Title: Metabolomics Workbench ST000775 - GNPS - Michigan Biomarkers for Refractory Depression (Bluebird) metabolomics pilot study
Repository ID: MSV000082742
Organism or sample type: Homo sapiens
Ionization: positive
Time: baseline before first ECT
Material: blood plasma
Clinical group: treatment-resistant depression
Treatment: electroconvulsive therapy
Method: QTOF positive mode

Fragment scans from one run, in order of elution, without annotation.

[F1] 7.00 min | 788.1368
[186.0781,5] | [185.0770,28] | [184.0741,100] | [125.0006,5]

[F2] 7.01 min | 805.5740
[805.5719,100] | [787.5915,1] | [786.5976,6] | [765.4979,2] | [765.4420,1] | [747.6456,1] | [746.5463,1] | [746.5149,2] | [665.4608,2] | [664.2679,1] | [663.9446,1] | [663.4355,3] | [622.5566,1] | [605.2087,1] | [603.5325,4] | [507.3508,1] | [506.3607,11] | [506.3015,1] | [504.3503,1] | [504.3302,1] | [502.3287,10] | [443.2555,1] | [362.1797,1] | [185.0831,1] | [184.0721,4]

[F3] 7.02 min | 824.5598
[766.5707,6] | [765.4797,78] | [742.5686,5] | [184.0729,100] | [162.9569,5]

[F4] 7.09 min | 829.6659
[829.6733,100] | [812.6191,3] | [771.6188,13] | [184.0731,26]

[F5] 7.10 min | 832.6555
[774.5985,100] | [773.5103,9] | [649.5165,8] | [184.0739,14]

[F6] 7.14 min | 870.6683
[870.6665,13] | [812.6128,100] | [184.0742,10]

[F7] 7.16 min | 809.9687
[750.5110,9] | [626.5188,9] | [184.0741,100]

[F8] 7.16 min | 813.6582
[811.0123,20] | [185.0767,39] | [184.0742,100] | [125.0008,8]

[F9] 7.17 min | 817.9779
[760.5869,8] | [759.6346,100] | [184.0737,27]

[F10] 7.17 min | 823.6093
[813.6196,12] | [812.6157,100] | [775.5252,14] | [651.5312,10] | [185.0768,8] | [184.0740,72]

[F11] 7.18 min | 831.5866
[831.5908,100] | [812.6295,5] | [791.5032,2] | [773.6223,22] | [772.6116,1] | [772.5739,2] | [772.5053,1] | [689.9578,1] | [689.4777,1] | [689.4524,3] | [648.5654,2] | [629.5425,2] | [528.3433,9] | [506.3629,7] | [184.0745,5]

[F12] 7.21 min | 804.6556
[804.6492,21] | [746.6043,100] | [253.0880,16] | [184.0728,16]

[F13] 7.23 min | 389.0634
[389.0658,6] | [371.0543,17] | [195.0361,100] | [134.9790,4] | [116.9680,30]

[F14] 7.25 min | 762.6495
[760.1564,14] | [510.3525,5] | [184.9622,4] | [184.0732,100] | [124.9998,7]

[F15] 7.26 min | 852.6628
[794.6018,100] | [184.0730,11]

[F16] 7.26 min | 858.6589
[800.6142,100] | [184.0731,10]

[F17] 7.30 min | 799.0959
[799.0975,21] | [789.6196,13] | [788.6180,25] | [786.6047,7] | [785.6004,9] | [784.5881,6] | [762.5988,6] | [751.5163,4] | [411.0468,7] | [186.0775,8] | [185.0764,22] | [184.0730,100]

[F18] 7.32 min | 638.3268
[621.3104,100] | [565.2487,16] | [509.1834,26] | [453.1258,5] | [283.2678,5]

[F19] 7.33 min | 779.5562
[761.5681,5] | [721.6134,5] | [721.5743,7] | [721.5544,8] | [638.5610,100] | [637.5433,8] | [580.5378,19] | [511.3051,6] | [510.2976,5] | [484.2726,5] | [419.3170,10] | [418.3183,5] | [393.2979,27] | [392.2943,26] | [391.2861,4] | [390.3105,19] | [390.2812,10] | [389.3041,20] | [388.2951,56] | [387.2889,58] | [362.2846,7] | [361.2682,10] | [184.0770,5]

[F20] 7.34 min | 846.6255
[788.6138,100] | [184.0741,12]

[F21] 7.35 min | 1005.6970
[1005.6948,19] | [811.6668,100] | [184.0735,13]

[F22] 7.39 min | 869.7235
[869.7174,15] | [811.6650,100] | [184.0745,19]

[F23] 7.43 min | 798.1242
[790.6283,7] | [789.6255,17] | [788.6159,26] | [785.6593,9] | [748.5591,4] | [657.5729,45] | [656.5668,86] | [655.5656,10] | [185.0765,8] | [184.0730,100]

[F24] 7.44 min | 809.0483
[806.5549,5] | [789.6282,4] | [788.6133,22] | [784.6146,5] | [784.5868,6] | [751.5364,5] | [750.5678,21] | [750.5191,10] | [749.5649,95] | [748.5552,17] | [650.5845,6] | [627.5364,5] | [626.5908,7] | [626.5589,6] | [626.5012,6] | [625.5717,49] | [625.5106,18] | [624.5704,19] | [603.5273,7] | [506.3687,5] | [185.0735,7] | [184.0731,100] | [146.9816,8] | [124.9986,6]

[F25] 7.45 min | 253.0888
[253.0900,10] | [195.0364,100] | [134.9782,5] | [116.9684,71] | [59.0633,40]

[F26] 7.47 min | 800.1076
[800.1102,5] | [184.0734,100]

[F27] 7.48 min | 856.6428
[856.6491,73] | [798.6368,100] | [184.0733,16]

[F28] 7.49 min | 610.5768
[593.5059,38] | [592.5845,21] | [575.5632,8] | [575.4988,71] | [552.5239,21] | [548.5278,5] | [534.5308,14] | [533.2712,6] | [523.5031,6] | [400.9621,5] | [355.0750,23] | [354.3508,5] | [337.2821,23] | [314.2762,6] | [313.2838,9] | [313.2758,12] | [311.2970,9] | [311.2574,5] | [310.3018,6] | [283.2721,9] | [282.2708,7] | [281.0536,7] | [266.9967,9] | [264.2636,8] | [59.0632,100]

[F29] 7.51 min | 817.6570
[814.6307,4] | [759.5688,100] | [758.5684,9] | [186.0784,9] | [185.0773,16] | [184.0742,62]

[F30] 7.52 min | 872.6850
[872.6752,25] | [814.6311,100] | [184.0741,10]

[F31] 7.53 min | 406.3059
[406.3042,100] | [397.8044,5] | [397.3075,19] | [397.2849,2] | [392.3103,3] | [390.2068,2] | [389.2679,2] | [388.3231,3] | [371.2920,7] | [371.2226,3] | [364.1940,2] | [355.0807,2] | [297.1018,2] | [297.0884,3] | [285.9561,3] | [281.0414,7] | [241.9631,2] | [236.2428,9] | [225.0413,2] | [223.0714,2] | [223.0597,3] | [222.0224,2] | [207.0350,3] | [195.0379,2] | [184.0761,2] | [162.9473,15] | [149.0494,4] | [136.9330,4]

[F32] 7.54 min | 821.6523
[821.6454,100] | [763.5978,11] | [762.5731,26] | [638.5816,13] | [184.0733,2]

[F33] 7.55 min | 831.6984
[831.6901,100] | [773.6519,50] | [184.0739,29]

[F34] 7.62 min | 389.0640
[389.0655,7] | [371.0540,21] | [195.0363,100] | [134.9787,4] | [116.9685,28]

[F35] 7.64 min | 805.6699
[805.6584,100] | [800.6652,1] | [799.7118,1] | [799.6588,3] | [789.6898,1] | [789.6069,1] | [788.6153,2] | [788.5731,1] | [763.5848,2] | [762.5848,1] | [749.5344,1] | [747.6320,2] | [747.6046,4] | [747.5632,1] | [746.6086,10] | [746.4964,1] | [638.5551,1] | [622.6309,1] | [622.5985,4] | [622.5146,1] | [622.4792,1] | [616.6158,1] | [598.5786,1] | [388.2981,1] | [195.0403,1] | [186.0733,1] | [185.0768,2] | [184.0740,13]

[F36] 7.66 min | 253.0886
[253.0891,12] | [195.0367,100] | [134.9790,7] | [116.9687,69] | [59.0632,46]

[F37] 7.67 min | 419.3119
[419.3120,100] | [410.3204,5] | [410.3075,11] | [402.3475,3] | [384.3202,4] | [384.2815,3] | [346.2110,2] | [336.9799,2] | [314.9894,27] | [288.2063,3] | [275.1699,1] | [268.9013,3] | [262.2532,8] | [222.0287,2] | [222.0138,2] | [195.0359,3] | [162.9519,3] | [162.9450,5] | [149.0262,11] | [149.0174,4] | [127.1463,5] | [118.9194,2] | [104.1032,2] | [85.1053,4] | [71.0976,2] | [71.0881,3] | [67.0697,2] | [57.0706,2]

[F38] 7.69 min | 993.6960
[993.6901,23] | [933.6381,7] | [799.6670,100] | [184.0741,13]

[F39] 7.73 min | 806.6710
[777.1073,4] | [748.6176,100] | [604.6024,6] | [184.0735,19]

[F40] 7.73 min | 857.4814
[857.4785,93] | [799.6640,100] | [195.0351,54] | [184.0726,16]

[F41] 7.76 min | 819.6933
[813.6905,13] | [790.6061,5] | [790.1056,13] | [761.5817,100] | [760.5980,26] | [636.6265,4] | [630.6154,10] | [612.6072,9] | [604.5898,5] | [184.0738,43]

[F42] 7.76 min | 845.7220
[845.7203,13] | [787.6646,100] | [184.0740,21]

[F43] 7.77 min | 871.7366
[871.7329,13] | [813.6795,100] | [184.0741,19]

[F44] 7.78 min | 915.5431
[911.6417,5] | [857.4801,6] | [721.5039,100] | [253.0919,30] | [195.0349,9]

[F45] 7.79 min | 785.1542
[782.5496,8] | [760.5909,5] | [643.6034,9] | [185.0786,10] | [184.0746,100]

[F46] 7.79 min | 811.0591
[787.6884,4] | [752.5714,9] | [751.5765,100] | [750.5662,7] | [628.5919,9] | [627.5870,65] | [626.5848,14] | [184.0726,29]

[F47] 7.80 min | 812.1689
[812.1575,34] | [810.6514,93] | [809.6480,100] | [788.6721,52] | [787.6666,59] | [777.5970,15] | [776.5875,16] | [753.5712,4] | [753.5298,5] | [752.5854,15] | [751.5818,18] | [750.5756,16] | [652.5911,10] | [628.5937,10] | [627.5904,11] | [626.5880,9] | [185.0763,6] | [184.0732,94]

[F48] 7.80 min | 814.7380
[812.0743,10] | [796.6755,16] | [185.0763,34] | [184.0737,100] | [125.0001,5]

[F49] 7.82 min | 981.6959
[981.6929,23] | [787.6677,100] | [184.0736,15]

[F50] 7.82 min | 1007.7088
[1007.7077,23] | [813.6840,100] | [184.0732,14]

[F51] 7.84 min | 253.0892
[253.0908,11] | [195.0373,100] | [134.9796,6] | [116.9691,71] | [59.0637,42]
